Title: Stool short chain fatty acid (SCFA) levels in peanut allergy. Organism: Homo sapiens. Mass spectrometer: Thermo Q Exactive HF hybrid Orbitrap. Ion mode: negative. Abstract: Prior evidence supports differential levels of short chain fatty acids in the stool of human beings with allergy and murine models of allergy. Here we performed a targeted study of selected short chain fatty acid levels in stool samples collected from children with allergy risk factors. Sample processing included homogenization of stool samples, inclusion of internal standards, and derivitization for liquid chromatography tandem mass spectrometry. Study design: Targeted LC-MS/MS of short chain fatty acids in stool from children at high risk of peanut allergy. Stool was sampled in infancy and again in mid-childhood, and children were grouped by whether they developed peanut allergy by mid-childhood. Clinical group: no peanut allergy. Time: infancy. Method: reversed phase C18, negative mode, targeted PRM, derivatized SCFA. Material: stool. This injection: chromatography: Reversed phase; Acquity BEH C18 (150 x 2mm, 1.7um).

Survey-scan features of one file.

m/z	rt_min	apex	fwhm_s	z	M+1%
216.967	8.32	5.6e3	23	-	-
307.142	8.33	1.6e4	3	-	-
342.825	8.33	5.9e3	2	-	-
259.084	8.33	1.1e4	4	-	-
150.982	8.34	9.7e3	59	-	-
159.066	8.34	9.6e3	61	-	-
301.935	8.34	6.4e3	27	-	-
266.924	8.34	1.9e4	47	-	-
445.201	8.34	9.7e3	3	-	-
489.830	8.34	5.9e3	24	-	-
271.902	8.34	5.1e3	4	-	-
298.888	8.35	5.5e3	18	-	-
182.921	8.35	1.1e4	3	-	-
385.116	8.35	7.5e3	2	-	-
482.878	8.36	5.5e3	12	-	-
207.919	8.36	7.9e3	37	-	-
375.844	8.36	7.2e3	59	-	-
174.998	8.37	7.0e3	2	-	-
244.986	8.37	1.6e4	61	-	-
324.943	8.37	5.7e3	9	-	-
354.896	8.37	5.1e3	7	-	-
237.908	8.37	5.0e3	19	-	-
205.839	8.38	1.8e4	59	-	-
293.126	8.38	1.1e4	2	-	-
385.977	8.39	1.5e4	3	-	-
343.868	8.39	1.2e4	60	-	-
458.144	8.39	1.0e4	3	-	-
430.191	8.39	8.1e3	2	-	-
284.932	8.39	6.1e3	16	-	-
217.865	8.39	2.3e4	61	-	-
415.087	8.39	6.9e3	2	-	-
239.015	8.39	6.9e3	32	-	-
317.196	8.39	5.1e3	2	-	-
384.186	8.39	1.6e4	3	-	-
413.089	8.40	7.1e3	2	-	-
378.188	8.40	6.8e3	3	-	-
294.074	8.40	9.0e3	3	-	-
259.155	8.40	5.2e3	4	-	-
173.118	8.40	5.0e3	9	-	-
238.083	8.41	1.4e4	3	-	-
325.902	8.41	1.4e4	60	-	-
338.100	8.41	8.3e3	4	-	-
340.079	8.41	7.9e3	2	-	-
323.901	8.41	5.8e3	58	-	-
366.888	8.41	5.7e3	6	-	-
322.160	8.42	2.3e4	5	1	21
411.894	8.42	9.6e3	60	-	-
192.971	8.42	5.7e3	17	-	-
287.913	8.42	5.4e3	7	-	-
363.889	8.43	5.6e3	6	-	-
191.107	8.43	5.5e3	43	-	-
215.010	8.43	1.7e4	2	-	-
495.847	8.43	7.3e3	16	-	-
171.019	8.43	5.5e3	4	-	-
279.955	8.44	1.2e4	60	-	-
236.979	8.44	5.2e3	10	-	-
255.951	8.44	1.5e4	61	-	-
182.921	8.44	1.1e4	31	-	-
415.102	8.44	9.9e3	3	-	-
249.905	8.44	5.7e3	13	-	-
363.870	8.45	7.7e3	59	-	-
328.895	8.45	5.6e3	26	-	-
415.867	8.45	5.4e3	23	-	-
254.942	8.45	5.0e3	7	-	-
241.883	8.45	1.3e4	60	-	-
400.112	8.45	6.4e3	3	-	-
388.171	8.46	1.7e4	3	-	-
405.104	8.46	1.0e4	3	-	-
261.063	8.46	5.5e3	3	-	-
174.998	8.46	1.8e4	4	-	-
235.992	8.46	1.2e4	4	-	-
181.016	8.46	8.9e3	7	-	-
354.897	8.46	6.2e3	7	-	-
434.007	8.46	5.9e3	3	-	-
416.848	8.46	5.0e3	4	-	-
336.076	8.47	1.2e4	3	-	-
347.109	8.47	7.6e3	3	-	-
223.201	8.47	5.4e3	2	-	-
306.074	8.47	2.0e4	3	-	-
166.926	8.47	9.1e3	34	-	-
197.076	8.48	2.5e4	62	-	-
363.096	8.48	2.3e4	3	1	15
174.996	8.48	1.5e4	5	-	-
185.081	8.48	1.2e4	19	-	-
234.052	8.48	1.0e4	3	-	-
199.899	8.48	8.5e3	17	-	-
242.876	8.48	6.6e3	10	-	-
411.855	8.48	6.0e3	20	-	-
414.093	8.48	5.8e3	3	-	-
368.087	8.48	5.8e3	3	-	-
420.860	8.48	5.6e3	19	-	-
295.882	8.48	5.3e3	42	-	-
363.877	8.48	5.2e3	2	-	-
288.937	8.49	8.4e3	38	-	-
198.922	8.49	6.1e3	3	-	-
187.873	8.49	5.8e3	15	-	-
205.012	8.49	5.5e3	12	-	-
301.031	8.49	5.0e3	2	-	-
210.930	8.49	5.0e3	3	-	-
310.161	8.50	1.7e4	3	-	-
366.888	8.50	6.2e3	7	-	-
227.967	8.50	5.5e3	24	-	-
224.921	8.51	1.1e4	60	-	-
392.870	8.51	6.8e3	58	-	-
343.118	8.51	5.9e3	2	-	-
196.025	8.51	5.6e3	10	-	-
370.137	8.51	1.0e4	3	-	-
179.034	8.51	5.5e3	7	-	-
188.907	8.51	5.1e3	5	-	-
380.924	8.51	5.1e3	9	-	-
182.921	8.52	9.2e3	3	-	-
199.002	8.52	5.4e3	41	-	-
416.184	8.52	9.7e3	2	-	-
354.958	8.52	7.5e3	50	-	-
174.914	8.53	2.3e4	5	-	-
350.859	8.53	8.0e3	60	-	-
377.844	8.53	7.5e3	7	-	-
327.897	8.53	7.2e3	33	-	-
222.886	8.53	7.1e3	47	-	-
288.915	8.53	5.6e3	11	-	-
315.111	8.53	2.3e4	3	-	-
265.890	8.53	1.4e4	59	-	-
235.862	8.53	1.4e4	10	-	-
292.909	8.53	1.1e4	59	-	-
356.831	8.53	1.0e4	47	-	-
271.902	8.53	5.4e3	8	-	-
327.860	8.53	5.2e3	8	-	-
368.890	8.54	2.9e4	62	-	-
209.935	8.54	1.2e4	62	-	-
207.878	8.54	5.7e3	16	-	-
194.966	8.54	5.0e3	16	-	-
298.121	8.54	2.9e4	3	1	14
288.092	8.54	8.1e3	3	-	-
339.912	8.54	7.8e3	15	-	-
375.879	8.54	2.3e4	62	-	-
365.890	8.54	6.9e3	3	-	-
209.834	8.55	6.5e3	24	-	-
271.921	8.56	2.2e4	79	-	-
174.915	8.56	1.7e4	3	-	-
235.863	8.56	1.0e4	3	-	-
213.113	8.56	8.7e3	6	-	-
267.848	8.56	8.2e3	31	-	-
196.947	8.56	7.7e3	15	-	-
272.955	8.56	6.4e3	40	-	-
254.942	8.57	5.2e3	2	-	-
456.128	8.58	2.9e4	3	1	22
174.997	8.58	2.1e4	9	-	-
207.984	8.58	5.6e3	21	-	-
298.888	8.58	5.5e3	9	-	-
181.016	8.58	1.0e4	9	-	-
162.838	8.58	5.2e3	11	-	-
320.904	8.59	9.9e3	35	-	-
168.002	8.59	7.2e3	36	-	-
287.906	8.59	8.3e3	59	-	-
207.976	8.59	6.0e3	21	-	-
207.837	8.60	1.7e4	59	-	-
488.100	8.60	1.2e4	3	-	-
199.899	8.60	8.2e3	7	-	-
177.055	8.60	6.5e3	4	-	-
243.011	8.60	6.0e3	11	-	-
235.990	8.60	1.3e4	9	-	-
488.830	8.60	1.2e4	61	-	-
417.926	8.60	8.1e3	59	-	-
337.152	8.60	6.2e3	2	-	-
323.939	8.60	5.7e3	36	-	-
156.987	8.60	5.1e3	5	-	-
354.897	8.62	5.4e3	15	-	-
330.900	8.62	1.7e4	63	-	-
358.028	8.62	1.1e4	3	-	-
308.908	8.62	6.2e3	6	-	-
308.917	8.63	1.9e4	62	-	-
178.062	8.63	1.1e4	3	-	-
352.011	8.63	8.0e3	2	-	-
285.048	8.63	5.6e3	2	-	-
301.919	8.63	2.1e4	64	-	-
223.201	8.64	1.0e4	2	-	-
160.841	8.64	5.2e3	14	-	-
435.895	8.64	5.0e3	18	-	-
261.893	8.65	7.1e3	58	-	-
366.888	8.65	6.0e3	25	-	-
346.137	8.65	2.7e4	3	-	-
345.902	8.65	2.2e4	78	-	-
425.081	8.65	1.4e4	3	-	-
483.998	8.65	1.2e4	3	-	-
388.104	8.65	1.2e4	3	-	-
373.091	8.65	8.0e3	3	-	-
166.907	8.65	7.3e3	9	-	-
242.875	8.65	6.9e3	10	-	-
366.931	8.65	6.8e3	37	-	-
156.895	8.65	5.9e3	56	-	-
485.995	8.66	8.0e3	3	-	-
348.134	8.66	7.8e3	3	-	-
210.937	8.66	6.5e3	58	-	-
325.907	8.66	6.0e3	59	-	-
160.892	8.66	5.1e3	16	-	-
448.225	8.66	5.0e3	9	-	-
455.094	8.66	2.3e4	3	-	-
378.148	8.67	1.9e4	2	-	-
424.087	8.67	7.7e3	3	-	-
407.051	8.67	6.0e3	2	-	-
273.924	8.67	8.2e3	59	-	-
209.919	8.67	7.4e3	41	-	-
300.920	8.67	5.9e3	40	-	-
343.894	8.67	5.3e3	5	-	-
290.874	8.68	5.2e3	21	-	-
220.913	8.68	5.1e3	44	-	-
211.097	8.68	1.1e4	22	-	-
223.902	8.68	7.4e3	41	-	-
193.932	8.68	6.4e3	58	-	-
447.222	8.69	1.6e4	13	-	-
475.861	8.69	5.5e3	8	-	-
253.955	8.69	2.1e4	61	-	-
174.914	8.69	2.1e4	7	-	-
235.861	8.69	1.3e4	8	-	-
241.133	8.69	8.3e3	4	-	-
216.967	8.69	5.3e3	9	-	-
388.892	8.70	9.8e3	36	-	-
186.934	8.70	8.3e3	38	-	-
187.934	8.70	6.7e3	49	-	-
207.878	8.70	5.6e3	11	-	-
410.879	8.70	5.4e3	4	-	-
456.863	8.70	5.3e3	13	-	-
352.079	8.70	1.7e4	2	-	-
485.105	8.71	1.2e4	3	-	-
480.113	8.71	7.5e3	2	-	-
204.937	8.71	6.1e3	58	-	-
489.830	8.71	5.3e3	11	-	-
410.230	8.71	1.5e4	2	-	-
453.094	8.71	7.0e3	3	-	-
414.157	8.71	5.4e3	2	-	-
226.901	8.71	5.1e3	13	-	-
216.937	8.71	5.0e3	15	-	-
415.867	8.72	6.3e3	35	-	-
198.093	8.73	2.1e4	3	-	-
401.883	8.73	5.2e3	4	-	-
174.997	8.74	2.1e4	11	-	-
217.164	8.74	5.3e3	2	-	-
208.073	8.74	1.5e4	5	-	-
162.838	8.74	5.1e3	6	-	-
321.943	8.75	7.6e3	59	-	-
341.065	8.75	6.0e3	2	-	-
488.100	8.75	2.8e4	3	1	20
174.915	8.75	1.5e4	4	-	-
294.986	8.75	1.3e4	6	-	-
235.863	8.75	9.0e3	4	-	-
180.930	8.75	7.1e3	4	-	-
289.891	8.75	5.6e3	7	-	-
173.944	8.76	5.0e3	4	-	-
355.856	8.76	6.2e3	57	-	-
444.892	8.76	5.5e3	19	-	-
266.079	8.77	1.0e4	3	-	-
266.152	8.77	5.7e3	40	-	-
280.939	8.77	5.3e3	21	-	-
198.922	8.77	5.0e3	8	-	-
181.016	8.77	1.0e4	10	-	-
243.011	8.77	5.7e3	12	-	-
265.851	8.78	1.0e4	34	-	-
227.967	8.78	7.2e3	8	-	-
235.990	8.78	1.3e4	11	-	-
356.112	8.79	1.4e4	3	-	-
185.006	8.79	6.3e3	58	-	-
299.064	8.79	9.4e3	2	-	-
419.108	8.79	6.4e3	2	-	-
365.141	8.79	8.4e3	37	-	-
199.899	8.80	7.2e3	9	-	-
182.921	8.80	8.7e3	3	-	-
365.890	8.81	7.0e3	5	-	-
267.873	8.81	1.3e4	2	-	-
407.873	8.81	8.8e3	52	-	-
463.123	8.81	7.4e3	6	-	-
233.967	8.81	7.0e3	3	-	-
352.873	8.81	6.2e3	53	-	-
272.945	8.81	5.9e3	27	-	-
249.905	8.82	5.6e3	27	-	-
167.974	8.82	7.2e3	3	-	-
271.925	8.83	7.5e3	39	-	-
390.875	8.83	1.3e4	61	-	-
166.982	8.83	6.5e3	3	-	-
347.137	8.84	7.3e3	2	-	-
491.073	8.84	1.4e4	3	-	-
477.079	8.84	1.1e4	3	-	-
156.987	8.84	5.3e3	19	-	-
292.094	8.85	5.7e3	3	-	-
339.912	8.85	9.3e3	16	-	-
252.997	8.85	1.2e4	60	-	-
250.888	8.85	1.1e4	53	-	-
180.929	8.85	1.1e4	11	-	-
472.159	8.85	7.4e3	3	-	-
469.914	8.86	9.2e3	27	-	-
263.890	8.86	5.5e3	44	-	-
227.093	8.86	6.9e3	45	-	-
198.922	8.86	5.2e3	9	-	-
174.914	8.87	2.2e4	9	-	-
235.862	8.87	1.3e4	12	-	-
333.136	8.87	5.3e3	19	-	-
227.129	8.87	5.1e3	6	-	-
166.907	8.87	5.1e3	21	-	-
317.893	8.87	5.1e3	16	-	-
369.947	8.87	5.0e3	2	-	-
216.937	8.87	5.0e3	8	-	-
444.128	8.87	5.3e3	2	-	-
435.895	8.87	5.0e3	5	-	-
172.982	8.88	6.7e3	51	-	-
456.862	8.88	6.5e3	6	-	-
298.157	8.89	1.2e4	43	-	-
159.102	8.89	9.9e3	18	-	-
210.929	8.89	5.4e3	4	-	-
181.050	8.89	5.0e3	9	-	-
327.110	8.89	6.3e3	3	-	-
469.227	8.89	6.2e3	3	-	-
243.011	8.90	5.1e3	3	-	-
271.902	8.91	6.2e3	21	-	-
303.074	8.91	6.0e3	2	-	-
214.018	8.91	1.7e4	21	-	-
217.164	8.91	7.8e3	2	-	-
377.219	8.91	5.9e3	13	-	-
287.913	8.91	5.8e3	15	-	-
339.909	8.91	5.8e3	6	-	-
285.126	8.92	2.6e4	3	1	17
209.921	8.92	5.3e3	20	-	-
318.953	8.93	7.1e3	16	-	-
256.937	8.93	5.0e3	28	-	-
363.876	8.93	5.4e3	23	-	-
380.137	8.93	1.6e4	2	-	-
196.947	8.93	8.9e3	15	-	-
342.825	8.93	5.6e3	5	-	-
173.118	8.93	5.3e3	32	-	-
420.860	8.93	5.1e3	23	-	-
324.173	8.94	9.3e3	2	-	-
212.911	8.94	5.4e3	24	-	-
443.097	8.95	2.7e4	3	1	23
401.122	8.95	1.0e4	3	-	-
182.921	8.95	1.0e4	24	-	-
264.063	8.95	9.1e3	2	-	-
199.898	8.96	7.1e3	8	-	-
235.995	8.96	5.2e3	4	-	-
237.111	8.97	2.5e4	4	1	15
215.010	8.97	2.0e4	3	-	-
218.970	8.97	5.4e3	23	-	-
363.006	8.97	1.5e4	3	-	-
447.128	8.97	1.8e4	4	-	-
305.099	8.97	5.6e3	6	-	-
165.894	8.98	1.2e4	53	-	-
365.004	8.98	1.1e4	3	-	-
339.910	8.98	7.9e3	12	-	-
304.089	8.98	7.7e3	3	-	-
411.038	8.98	7.0e3	3	-	-
396.073	8.98	5.6e3	2	-	-
302.092	8.99	2.1e4	3	-	-
402.090	8.99	1.1e4	3	-	-
380.108	8.99	5.6e3	3	-	-
435.895	8.99	5.1e3	10	-	-
344.145	8.99	1.3e4	3	-	-
267.112	8.99	5.1e3	3	-	-
183.913	9.00	5.3e3	6	-	-
207.984	9.00	5.2e3	21	-	-
404.122	9.00	8.1e3	3	-	-
283.947	9.00	6.8e3	30	-	-
194.988	9.00	6.4e3	44	-	-
174.997	9.00	2.1e4	9	-	-
339.912	9.00	1.1e4	13	-	-
181.016	9.00	9.9e3	9	-	-
326.855	9.00	5.1e3	4	-	-
235.991	9.01	1.3e4	9	-	-
229.937	9.01	8.8e3	36	-	-
243.011	9.01	5.8e3	18	-	-
290.950	9.01	5.5e3	25	-	-
339.077	9.01	9.3e3	3	-	-
457.113	9.01	8.6e3	3	-	-
222.984	9.01	6.3e3	59	-	-
268.869	9.02	5.7e3	26	-	-
278.971	9.02	5.3e3	22	-	-
431.133	9.02	2.2e4	3	1	26
207.919	9.02	7.8e3	8	-	-
380.923	9.02	5.3e3	21	-	-
242.875	9.03	7.9e3	8	-	-
209.834	9.03	7.0e3	14	-	-
363.889	9.03	6.1e3	3	-	-
170.870	9.03	5.3e3	23	-	-
487.238	9.04	7.4e3	3	-	-
411.855	9.04	5.8e3	15	-	-
151.039	9.05	1.3e4	18	-	-
309.857	9.05	1.1e4	36	-	-
263.890	9.05	5.1e3	13	-	-
208.073	9.06	6.8e3	5	-	-
297.993	9.06	8.8e3	20	-	-
387.107	9.06	6.7e3	2	-	-
199.899	9.07	9.4e3	5	-	-
174.914	9.07	2.1e4	7	-	-
174.998	9.07	1.1e4	2	-	-
181.017	9.07	5.0e3	1	-	-
344.980	9.08	1.6e4	7	-	-
277.915	9.08	1.3e4	60	-	-
235.861	9.08	1.3e4	7	-	-
329.839	9.08	9.1e3	19	-	-
281.003	9.08	8.7e3	24	-	-
157.931	9.08	5.0e3	8	-	-
199.899	9.08	9.4e3	9	-	-
295.882	9.08	5.7e3	15	-	-
471.243	9.09	5.8e3	2	-	-
